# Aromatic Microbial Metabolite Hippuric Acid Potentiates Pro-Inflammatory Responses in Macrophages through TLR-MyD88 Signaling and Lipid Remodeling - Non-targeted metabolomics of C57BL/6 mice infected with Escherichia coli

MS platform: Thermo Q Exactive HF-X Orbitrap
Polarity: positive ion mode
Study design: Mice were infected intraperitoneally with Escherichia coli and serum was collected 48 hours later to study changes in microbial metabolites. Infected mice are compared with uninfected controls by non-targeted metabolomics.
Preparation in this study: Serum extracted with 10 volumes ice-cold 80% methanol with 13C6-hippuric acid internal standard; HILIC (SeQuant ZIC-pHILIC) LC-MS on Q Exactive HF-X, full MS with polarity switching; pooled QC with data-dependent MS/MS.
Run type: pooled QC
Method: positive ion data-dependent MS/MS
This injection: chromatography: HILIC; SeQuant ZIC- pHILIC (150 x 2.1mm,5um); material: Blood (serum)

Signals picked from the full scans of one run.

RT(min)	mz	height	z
4.74	168.123	4.3e6	-
4.76	104.107	2.9e6	-
4.79	102.066	5.8e6	-
4.79	62.043	2.5e6	-
4.79	190.083	3.6e5	-
4.79	340.214	3.6e5	-
4.82	149.024	4.2e6	-
4.83	104.107	3.1e6	-
4.84	62.037	2.1e6	-
4.86	229.155	4.6e6	1
4.88	76.076	4.7e6	-
4.88	62.043	3.9e6	-
4.91	122.069	1.7e6	-
4.93	62.043	4.0e6	-
4.94	76.076	6.5e6	-
4.94	61.036	1.2e6	-
4.95	62.043	3.8e6	-
4.95	240.181	1.7e6	-
4.97	61.044	1.2e6	-
4.97	194.085	8.5e5	-
4.97	61.036	8.3e5	-
4.97	78.066	5.2e5	-
4.98	173.079	3.0e5	-
5.01	62.043	4.2e6	-
5.01	62.037	3.3e6	-
5.01	104.107	2.9e6	-
5.01	123.077	4.7e5	-
5.02	139.123	5.2e6	-
5.02	226.083	1.7e6	1
5.02	194.085	8.8e5	-
5.04	120.081	5.8e6	1
5.04	149.024	4.0e6	-
5.04	114.092	3.4e6	-
5.04	61.036	1.7e6	-
5.04	61.044	5.5e5	-
5.04	129.105	4.9e5	-
5.04	61.046	3.5e5	-
5.05	182.104	1.5e6	-
5.05	339.142	5.3e5	-
5.05	60.901	4.3e5	-
5.05	61.179	4.1e5	-
5.06	144.102	3.0e6	-
5.06	151.097	2.8e6	-
5.06	85.134	3.2e5	-
5.06	121.077	3.1e5	-
5.11	159.028	1.2e6	1
5.11	250.105	5.2e5	-
5.11	240.110	3.2e5	-
5.12	62.043	3.5e6	-
5.13	176.114	5.9e6	-
5.13	198.088	4.1e6	-
5.13	104.107	3.3e6	-
5.16	196.155	2.8e6	1
5.18	61.044	4.4e5	-
5.19	149.024	4.5e6	-
5.19	141.114	3.7e6	-
5.19	194.085	1.7e6	-
5.19	120.078	3.0e5	-
5.20	102.067	5.3e6	-
5.22	302.125	1.2e6	1
5.22	138.050	5.8e5	-
5.22	173.081	4.1e5	-
5.22	217.192	3.9e5	-
5.23	195.123	5.9e6	-
5.23	168.123	5.2e6	-
5.23	113.108	4.1e6	-
5.23	166.082	8.0e5	-
5.23	166.103	3.1e5	-
5.25	139.123	5.5e6	-
5.25	202.181	4.9e6	-
5.25	141.114	4.5e6	-
5.25	103.055	4.3e6	-
5.25	496.341	1.3e6	-
5.25	166.083	1.2e6	-
5.25	520.341	9.9e5	-
5.25	61.044	4.8e5	-
5.26	189.087	5.4e6	-
5.26	149.024	4.5e6	-
5.26	144.081	6.5e5	-
5.28	261.121	3.7e5	-
5.29	121.085	4.2e6	-
5.29	166.081	4.1e5	-
5.29	167.084	3.4e5	-
5.30	137.046	5.9e6	-
5.32	149.024	5.0e6	-
5.32	131.050	1.2e6	1
5.32	66.116	6.1e5	-
5.32	298.115	5.0e5	-
5.32	153.066	4.9e5	-
5.32	95.061	3.0e5	-
5.33	195.123	5.6e6	-
5.33	496.341	1.3e6	-
5.33	166.083	1.3e6	-
5.33	520.341	7.4e5	-
5.33	524.372	5.1e5	-
5.33	166.094	4.0e5	-
5.33	124.087	3.0e5	-
5.34	118.065	1.4e6	1
5.34	58.065	5.5e5	-
5.34	354.166	5.3e5	-
5.34	123.056	3.6e5	-
5.34	85.126	3.4e5	-
5.36	103.055	5.8e6	1
5.37	194.085	3.8e6	-
5.37	86.136	2.1e6	1
5.37	85.133	1.8e6	-
5.37	175.111	1.8e6	-
5.37	107.049	1.3e6	-
5.37	149.060	1.1e6	-
5.38	188.069	1.0e6	1
5.38	111.081	8.2e5	-
5.38	166.092	5.3e5	-
5.40	130.050	5.5e6	-
5.40	149.024	5.4e6	-
5.40	210.051	7.5e5	-
5.40	464.374	6.5e5	-
5.40	166.073	5.5e5	-
5.40	331.166	3.3e5	-
5.40	240.143	3.2e5	-
5.41	171.113	6.1e6	-
5.41	160.201	1.8e6	1
5.41	169.257	1.2e6	-
5.41	300.202	5.1e5	-
5.41	168.091	5.0e5	-
5.43	84.126	7.8e5	-
5.43	144.081	7.0e5	1
5.43	128.102	6.4e5	-
5.43	58.065	5.0e5	-
5.44	130.050	5.9e6	-
5.44	168.123	4.9e6	1
5.44	141.114	4.6e6	-
5.44	88.076	3.6e6	-
5.44	211.069	2.1e6	1
5.44	84.045	1.6e6	-
5.44	68.130	1.2e6	-
5.44	73.065	8.7e5	-
5.44	110.072	6.1e5	-
5.44	250.051	3.8e5	-
5.44	86.129	3.0e5	-
5.45	113.108	3.8e6	-
5.45	141.066	1.7e6	-
5.45	166.105	3.6e5	-
5.45	101.060	3.2e5	-
5.48	276.181	3.4e5	-
5.49	137.081	8.7e5	-
5.51	113.108	3.9e6	-
5.55	194.085	3.2e6	-
5.55	152.100	4.4e5	-
5.56	168.123	4.5e6	-
5.56	135.102	4.3e6	-
5.56	102.067	3.6e6	-
5.56	61.036	3.7e5	-
5.59	149.024	5.3e6	-
5.62	166.083	3.4e5	-
5.63	141.114	5.4e6	-
5.63	135.102	4.4e6	-
5.65	139.123	4.9e6	-
5.65	496.341	6.0e5	-
5.66	194.085	2.8e6	-
5.66	276.102	4.6e5	-
5.69	141.114	5.7e6	-
5.69	102.067	3.0e6	-
5.70	168.123	4.6e6	-
5.70	132.102	3.0e6	-
5.71	135.102	4.1e6	-
5.71	228.098	2.8e6	1
5.71	455.189	6.4e5	-
5.71	172.097	4.3e5	-
5.73	85.029	1.4e6	-
5.74	88.076	3.4e6	1
5.74	118.075	5.9e5	-
5.78	168.124	4.2e6	-
5.78	113.108	3.5e6	-
5.80	139.123	4.9e6	-
5.80	118.076	1.3e6	-
5.80	326.379	4.8e5	-
5.81	85.029	2.6e6	1
5.81	143.082	3.8e5	-
5.82	135.102	4.4e6	-
5.82	220.118	8.4e5	-
5.82	324.217	5.6e5	-
5.84	76.076	4.5e6	-
5.84	235.149	7.0e5	-
5.84	179.005	6.4e5	-
5.84	84.081	3.5e5	-
5.85	172.061	1.2e6	-
5.85	129.066	1.2e6	-
5.85	58.065	1.1e6	-
5.86	86.097	3.8e6	-
5.86	84.045	1.9e6	-
5.86	174.113	5.2e5	-
5.86	332.280	3.9e5	-
5.88	234.145	5.2e6	-
5.88	118.097	2.1e6	-
5.88	121.084	6.5e5	-
5.88	126.067	4.1e5	-
5.88	144.066	3.7e5	-
5.89	171.077	5.8e5	-
5.89	114.111	3.0e5	-
5.90	85.029	5.2e6	-
5.90	233.114	4.0e5	-
5.90	75.055	3.3e5	-
5.92	74.097	2.8e6	-
5.92	190.091	1.3e6	-
5.92	142.117	4.0e5	-
5.93	89.060	7.2e5	-
5.94	118.081	2.6e6	-
5.94	118.109	5.7e5	-
5.94	184.181	4.2e5	-
5.95	151.097	5.1e6	-
5.95	262.165	1.8e6	-
5.95	193.155	1.0e6	-
5.95	118.102	7.6e5	-
5.95	292.151	3.7e5	-
5.95	114.055	3.4e5	-
5.97	118.460	2.1e6	-
5.97	117.714	2.1e6	-
5.97	117.713	1.6e6	-
5.97	126.896	4.2e5	-
5.97	131.054	4.1e5	-
5.97	616.178	3.4e5	-
5.97	152.071	3.2e5	-
5.98	327.009	4.3e5	-
5.98	156.991	3.4e5	-
5.99	58.065	6.3e5	-
5.99	204.142	4.2e5	-
5.99	163.076	4.0e5	-
5.99	318.192	3.0e5	-
6.00	58.065	2.2e6	-
6.00	59.073	5.6e5	-
6.00	124.898	5.0e5	-
6.00	145.106	4.1e5	-
6.00	399.251	4.0e5	-
6.02	118.079	1.5e6	-
6.02	132.099	1.4e6	-
6.02	204.110	4.8e5	-
6.03	118.076	3.6e6	-
6.03	204.099	1.3e6	-
6.03	132.090	5.7e5	-
6.03	118.106	5.1e5	-
6.03	118.020	4.9e5	-
6.03	118.154	4.8e5	-
6.03	115.095	4.0e5	-
6.04	132.104	3.3e6	1
6.04	235.166	3.0e6	1
6.04	204.117	1.7e6	-
6.04	208.061	5.2e5	-
6.04	536.166	4.0e5	-
6.04	285.201	3.7e5	-
6.04	100.112	3.3e5	-
6.04	180.160	3.0e5	-
6.06	118.462	2.3e6	-
6.06	117.713	2.2e6	-
6.06	202.212	1.7e6	-
6.06	203.276	1.2e6	-
6.06	321.202	9.9e5	-
6.06	51.281	6.0e5	-
6.06	51.281	5.3e5	-
6.06	263.197	4.8e5	-
6.06	288.192	3.6e5	-
6.06	86.136	3.5e5	-
6.06	162.055	3.3e5	-
6.07	204.119	5.6e6	-
6.07	204.129	4.7e6	-
6.07	241.155	1.6e6	-
6.07	204.113	9.9e5	-
6.07	102.055	4.1e5	-
6.08	204.132	1.1e6	-
6.08	133.099	8.3e5	-
6.08	193.095	7.0e5	-
6.08	59.073	6.8e5	-
6.08	125.108	3.2e5	-
6.10	51.030	5.0e6	-
6.10	213.099	3.4e6	-
6.10	205.121	2.4e6	1
6.10	58.065	2.2e6	-
6.10	218.114	4.7e5	-
6.11	111.056	5.6e5	-
6.11	59.072	4.0e5	-
6.11	370.234	3.9e5	-
6.12	132.545	4.0e5	-
6.13	51.030	5.7e6	-
6.13	145.050	1.7e6	-
6.13	117.715	1.6e6	-
6.13	204.974	9.0e5	-
6.13	203.279	8.1e5	-
6.13	313.176	3.8e5	-
6.15	92.111	3.6e6	-
6.15	204.146	1.2e6	-
6.15	173.129	6.5e5	-
6.15	120.066	4.4e5	-
6.16	130.087	5.1e6	-
6.16	139.123	3.9e6	-
6.16	204.119	3.6e6	-
6.16	204.106	7.3e5	-
6.17	118.089	6.5e6	-
6.17	204.101	8.1e5	-
6.17	150.027	6.2e5	-
6.17	228.098	4.8e5	-
6.17	136.105	4.1e5	-
6.17	358.234	3.7e5	-
6.17	270.075	3.0e5	-
6.19	134.107	9.6e5	-
6.19	144.983	6.3e5	-
6.19	132.115	4.6e5	-
6.19	144.139	4.0e5	-
6.19	204.140	4.0e5	-
6.19	251.047	3.3e5	-
6.20	141.114	5.7e6	-
6.20	118.077	1.8e6	-
6.20	204.142	4.5e5	-
6.20	193.134	4.3e5	-
6.20	129.105	3.6e5	-
6.21	496.341	3.2e6	1
6.21	520.341	2.0e6	-
6.21	208.061	3.9e5	-
6.23	130.087	6.4e6	-
6.23	156.981	5.5e5	-
6.23	228.124	3.5e5	-
6.23	445.121	3.1e5	-
6.23	399.251	3.0e5	-
6.24	149.024	6.0e6	-
6.24	88.076	3.6e6	-
6.24	284.197	2.4e6	-
6.24	84.081	8.6e5	-
6.24	162.077	7.9e5	-
6.24	212.089	5.8e5	-
6.24	203.279	5.0e5	-
6.24	143.107	3.0e5	-
6.25	142.117	6.4e5	-
6.27	156.991	5.3e5	-
6.27	101.071	4.1e5	-
6.28	151.097	5.2e6	-
6.28	112.087	6.4e5	-
6.28	186.113	5.1e5	-
6.29	176.066	3.3e5	-
6.31	92.111	4.9e6	-
6.31	132.099	1.0e6	-
6.31	344.229	3.2e5	-
6.32	141.114	6.5e6	-
6.32	202.119	5.1e6	1
6.32	137.046	2.7e6	-
6.32	131.090	4.1e5	-
6.34	428.276	5.0e5	-
6.34	147.056	3.1e5	-
6.35	92.111	6.1e6	-
6.35	202.181	1.6e6	1
6.35	132.099	1.4e6	-
6.35	212.090	7.4e5	-
6.35	269.089	5.2e5	-
6.35	239.143	3.9e5	-
6.36	138.055	5.7e6	-
6.36	151.097	4.9e6	-
6.36	190.108	3.5e6	-
6.36	122.082	2.2e6	-
6.36	147.077	1.3e6	-
6.36	240.143	5.4e5	-
6.36	190.050	4.7e5	-
6.38	195.123	4.0e6	-
6.38	218.139	1.2e6	-
6.38	132.106	9.3e5	-
6.38	132.107	7.3e5	-
6.38	199.170	4.4e5	-
6.38	146.060	3.3e5	-
6.39	132.105	1.6e6	-
6.39	192.066	8.4e5	-
6.39	173.081	6.3e5	-
6.39	231.075	5.9e5	-
6.39	285.201	4.0e5	-
6.39	146.082	3.2e5	-
6.40	209.093	4.7e6	1
6.40	199.064	1.0e6	-
6.40	132.090	5.8e5	-
6.40	136.076	5.5e5	-
6.40	134.109	3.3e5	-
6.42	138.116	8.7e5	-
6.42	94.065	6.2e5	-
6.43	114.092	4.5e6	1
6.43	69.070	7.4e5	-
6.44	157.061	9.7e5	-
6.44	196.081	6.3e5	-
6.44	343.190	4.0e5	-
6.44	153.041	3.1e5	-
6.46	151.097	5.1e6	-
6.46	156.073	3.3e6	-
6.46	159.077	3.6e5	-
6.46	80.050	3.6e5	-
6.46	132.108	3.0e5	-
6.47	133.032	3.1e6	-
6.47	213.124	4.3e5	-
6.50	141.114	6.0e6	-
6.50	195.123	3.7e6	-
6.50	496.341	1.5e6	-
6.50	520.341	1.0e6	-
6.51	114.092	3.9e6	-
6.51	88.076	3.5e6	-
6.53	187.058	4.7e5	-
6.53	291.032	3.8e5	-
6.53	133.100	3.3e5	-
6.53	210.080	3.0e5	-
